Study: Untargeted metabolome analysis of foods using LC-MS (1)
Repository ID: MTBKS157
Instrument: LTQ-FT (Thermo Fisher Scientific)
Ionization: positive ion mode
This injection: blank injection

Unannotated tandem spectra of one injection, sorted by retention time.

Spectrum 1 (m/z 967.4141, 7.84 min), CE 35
908.7455 29
900.9135 100
866.8022 41
828.8183 16

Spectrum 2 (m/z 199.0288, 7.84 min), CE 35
163.2139 20
157.8938 100
129.1683 87
122.9980 8
112.1156 5
108.9732 16

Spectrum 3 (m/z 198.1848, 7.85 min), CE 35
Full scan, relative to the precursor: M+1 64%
180.0361 29
177.1821 9
169.9687 8
162.9738 5
156.9678 100
155.9052 3
153.9027 5
140.9978 7
138.8911 5
135.0940 2
128.0466 30
121.0190 42
110.9076 10
106.8843 27
97.0417 76
95.0426 21
92.9941 5
85.0355 4
78.9297 12
71.0985 5
69.0248 8
66.9313 5

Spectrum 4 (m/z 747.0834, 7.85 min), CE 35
736.7062 100
719.6755 72
705.2170 35

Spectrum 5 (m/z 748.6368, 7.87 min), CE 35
609.4435 81
547.0394 100

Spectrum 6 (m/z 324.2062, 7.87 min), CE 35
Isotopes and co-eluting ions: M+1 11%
307.2684 4
279.6953 3
269.2309 100

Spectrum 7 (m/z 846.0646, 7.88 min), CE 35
718.5025 100
715.3537 85

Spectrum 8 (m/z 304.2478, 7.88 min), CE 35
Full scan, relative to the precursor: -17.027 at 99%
286.7972 19
284.2189 13
281.8016 8
280.7281 6
263.8697 28
262.9471 100
260.9474 32
258.8892 17

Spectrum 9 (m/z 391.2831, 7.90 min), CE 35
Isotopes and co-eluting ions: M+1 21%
328.9926 18
309.8860 35
280.2686 100
279.1776 56
166.7906 48
149.1846 42

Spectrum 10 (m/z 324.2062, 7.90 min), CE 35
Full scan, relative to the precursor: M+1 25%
280.2472 4
269.2505 100
268.1906 30
212.9877 4

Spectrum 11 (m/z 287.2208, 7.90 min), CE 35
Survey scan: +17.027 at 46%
275.3173 22
273.1083 6
270.2299 28
269.2424 100
258.2331 10
246.2392 30
242.2006 14
211.0093 33
198.8951 33
176.8814 6
175.0327 15
136.9305 16
122.9704 14

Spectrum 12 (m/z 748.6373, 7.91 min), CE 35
740.2435 100
730.0532 11
281.3412 12
